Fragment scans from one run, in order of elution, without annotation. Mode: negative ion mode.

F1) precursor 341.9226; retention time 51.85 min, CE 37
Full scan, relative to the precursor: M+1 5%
126.9052; 100

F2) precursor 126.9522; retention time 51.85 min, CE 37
126.9051; 100 / 127.0484; 1

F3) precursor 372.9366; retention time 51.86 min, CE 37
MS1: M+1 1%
126.9051; 100

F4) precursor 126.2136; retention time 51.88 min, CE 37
57.7478; 56 / 72.5768; 100 / 79.3967; 57

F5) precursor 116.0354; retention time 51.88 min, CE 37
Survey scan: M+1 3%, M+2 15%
71.0869; 12 / 89.0147; 100 / 90.0064; 10 / 110.9609; 11

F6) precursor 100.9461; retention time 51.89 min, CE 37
84.9513; 4 / 100.9462; 100

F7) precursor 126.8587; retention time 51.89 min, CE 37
126.9051; 100 / 127.0493; 1

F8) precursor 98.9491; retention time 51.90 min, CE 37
71.0963; 1 / 82.9542; 4 / 98.9491; 100

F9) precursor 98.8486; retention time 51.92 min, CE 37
82.9542; 100

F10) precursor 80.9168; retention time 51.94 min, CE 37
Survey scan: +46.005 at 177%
54.6022; 1 / 80.9168; 100

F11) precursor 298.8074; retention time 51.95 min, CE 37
60.3133; 5 / 62.3848; 5 / 72.3547; 8 / 79.1523; 5 / 92.8676; 5 / 106.2889; 5 / 109.3497; 6 / 120.3287; 6 / 126.9050; 100 / 163.3488; 6 / 182.4680; 5

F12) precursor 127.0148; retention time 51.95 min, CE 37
126.9051; 100

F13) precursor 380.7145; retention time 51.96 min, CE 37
126.9051; 100 / 380.7151; 11

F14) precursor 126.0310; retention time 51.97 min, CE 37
79.1685; 38 / 84.5694; 48 / 96.5915; 46 / 126.0310; 100

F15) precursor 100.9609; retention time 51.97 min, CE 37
84.9513; 100

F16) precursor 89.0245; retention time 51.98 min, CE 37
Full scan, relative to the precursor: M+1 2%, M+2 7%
52.5443; 5 / 56.1655; 5 / 76.3340; 6 / 89.0244; 100

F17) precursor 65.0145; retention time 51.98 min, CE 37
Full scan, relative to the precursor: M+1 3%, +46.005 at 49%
51.8074; 1 / 65.0145; 100

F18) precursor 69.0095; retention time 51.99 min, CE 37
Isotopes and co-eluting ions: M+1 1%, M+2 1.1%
51.6315; 5 / 53.8786; 6 / 60.2102; 5 / 61.0961; 6 / 69.0095; 100

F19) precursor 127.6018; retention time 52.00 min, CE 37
63.2985; 94 / 67.2598; 96 / 78.4971; 100 / 81.3268; 96 / 89.4100; 85 / 97.3856; 99

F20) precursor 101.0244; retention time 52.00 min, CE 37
84.9512; 100

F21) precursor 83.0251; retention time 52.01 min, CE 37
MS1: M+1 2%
58.5351; 2 / 62.2863; 2 / 69.8665; 2 / 72.7615; 3 / 83.0252; 100

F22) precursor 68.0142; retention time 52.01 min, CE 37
50.0033; 90 / 68.0141; 100

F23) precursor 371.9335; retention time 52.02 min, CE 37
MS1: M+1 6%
126.9052; 100

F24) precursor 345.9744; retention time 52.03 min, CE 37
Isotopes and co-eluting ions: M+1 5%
85.9473; 8 / 100.1237; 8 / 100.9462; 100 / 112.0810; 7 / 137.1227; 8 / 162.9762; 10 / 325.0344; 8

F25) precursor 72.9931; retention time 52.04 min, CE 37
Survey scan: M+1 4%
52.0956; 48 / 53.4246; 49 / 60.3242; 52 / 72.9932; 100

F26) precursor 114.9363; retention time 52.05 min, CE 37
55.2565; 4 / 56.2503; 4 / 59.1002; 4 / 62.2016; 4 / 63.6133; 5 / 71.0426; 9 / 71.0466; 13 / 79.6369; 3 / 97.3866; 18 / 114.9364; 100

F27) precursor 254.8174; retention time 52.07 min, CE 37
126.9051; 100 / 254.8176; 12

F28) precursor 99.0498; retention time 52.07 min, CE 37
82.9541; 100

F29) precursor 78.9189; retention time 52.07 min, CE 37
50.1323; 2 / 53.3082; 1 / 61.2989; 2 / 63.9071; 2 / 65.7814; 2 / 78.9189; 100

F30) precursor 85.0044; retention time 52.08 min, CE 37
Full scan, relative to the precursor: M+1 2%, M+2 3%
52.2575; 1 / 57.9932; 6 / 71.8110; 2 / 78.9704; 1 / 85.0044; 100

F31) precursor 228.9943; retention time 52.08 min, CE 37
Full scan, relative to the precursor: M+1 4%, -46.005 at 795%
56.6102; 45 / 72.5540; 67 / 92.6874; 44 / 101.9244; 100 / 101.9303; 45 / 168.4351; 43

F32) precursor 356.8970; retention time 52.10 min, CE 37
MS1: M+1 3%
126.9051; 100

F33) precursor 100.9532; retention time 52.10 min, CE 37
84.9513; 100

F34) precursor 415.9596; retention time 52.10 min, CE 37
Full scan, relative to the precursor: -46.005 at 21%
126.9052; 100

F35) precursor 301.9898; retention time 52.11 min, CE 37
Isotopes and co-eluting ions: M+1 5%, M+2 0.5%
102.0560; 4 / 126.9050; 100

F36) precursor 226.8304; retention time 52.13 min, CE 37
55.4976; 4 / 67.8794; 5 / 71.4435; 14 / 71.4472; 7 / 76.4672; 4 / 88.1266; 4 / 97.3869; 9 / 99.7598; 5 / 100.9257; 100 / 171.5887; 5 / 173.7664; 5 / 224.1754; 4

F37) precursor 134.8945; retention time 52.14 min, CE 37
63.4704; 2 / 72.2343; 4 / 97.3844; 3 / 99.9260; 3 / 108.3988; 2 / 134.8948; 100

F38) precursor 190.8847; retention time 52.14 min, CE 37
54.1950; 2 / 62.7957; 2 / 83.1513; 2 / 109.2222; 2 / 174.8902; 31 / 190.8850; 100

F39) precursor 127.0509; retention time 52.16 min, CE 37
126.9052; 100

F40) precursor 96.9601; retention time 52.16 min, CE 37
50.1434; 3 / 78.9592; 2 / 79.9573; 4 / 82.7696; 2 / 96.9602; 100

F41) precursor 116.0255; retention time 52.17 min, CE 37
55.8729; 11 / 64.9247; 13 / 89.0147; 68 / 116.0257; 100

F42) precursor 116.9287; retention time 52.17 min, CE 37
66.0594; 6 / 71.9176; 7 / 71.9208; 9 / 73.0295; 75 / 90.0096; 12 / 99.9262; 38 / 116.9276; 100

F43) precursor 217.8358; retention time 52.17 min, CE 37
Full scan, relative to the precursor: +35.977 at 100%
93.2879; 5 / 93.2935; 5 / 121.3386; 5 / 126.9050; 60 / 203.5313; 4 / 206.8880; 4 / 217.8357; 100

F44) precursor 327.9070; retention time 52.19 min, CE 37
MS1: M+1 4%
126.9050; 100

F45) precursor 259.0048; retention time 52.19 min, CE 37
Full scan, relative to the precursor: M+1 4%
68.9959; 21 / 75.0087; 100 / 112.9230; 20 / 112.9859; 28 / 128.0036; 22 / 232.0653; 19

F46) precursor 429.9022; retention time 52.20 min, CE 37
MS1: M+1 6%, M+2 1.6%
126.9050; 100

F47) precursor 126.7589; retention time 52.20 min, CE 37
126.9049; 100 / 127.0494; 1

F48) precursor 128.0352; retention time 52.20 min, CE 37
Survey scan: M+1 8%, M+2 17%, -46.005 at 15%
54.4172; 10 / 55.8385; 10 / 59.3056; 10 / 64.9624; 10 / 82.0170; 10 / 85.6709; 12 / 113.3541; 12 / 117.2233; 12 / 128.0353; 100

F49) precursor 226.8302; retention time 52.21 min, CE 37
99.9259; 68 / 226.8306; 100

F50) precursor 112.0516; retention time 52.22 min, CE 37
52.6705; 11 / 72.2743; 9 / 84.9926; 10 / 112.0518; 100

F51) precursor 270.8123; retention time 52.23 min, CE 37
126.9052; 100

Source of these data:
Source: Mus musculus
Mass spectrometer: Thermo Q Exactive Plus Orbitrap
Study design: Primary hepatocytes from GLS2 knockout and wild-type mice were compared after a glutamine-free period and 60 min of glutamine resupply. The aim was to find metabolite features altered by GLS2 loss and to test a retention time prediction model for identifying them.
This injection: treatment: 5 mM glutamine resupply after glutamine-free medium; time: 60 min after glutamine; material: primary hepatocytes; genotype: GLS2 knockout; chromatography: Other; HILICpak VT50 2D column (150 mm x 2.0 mm, 5 µm particle size, Shodex, Japan)
Project: GLS2KO vs WT mouse hepatocytes
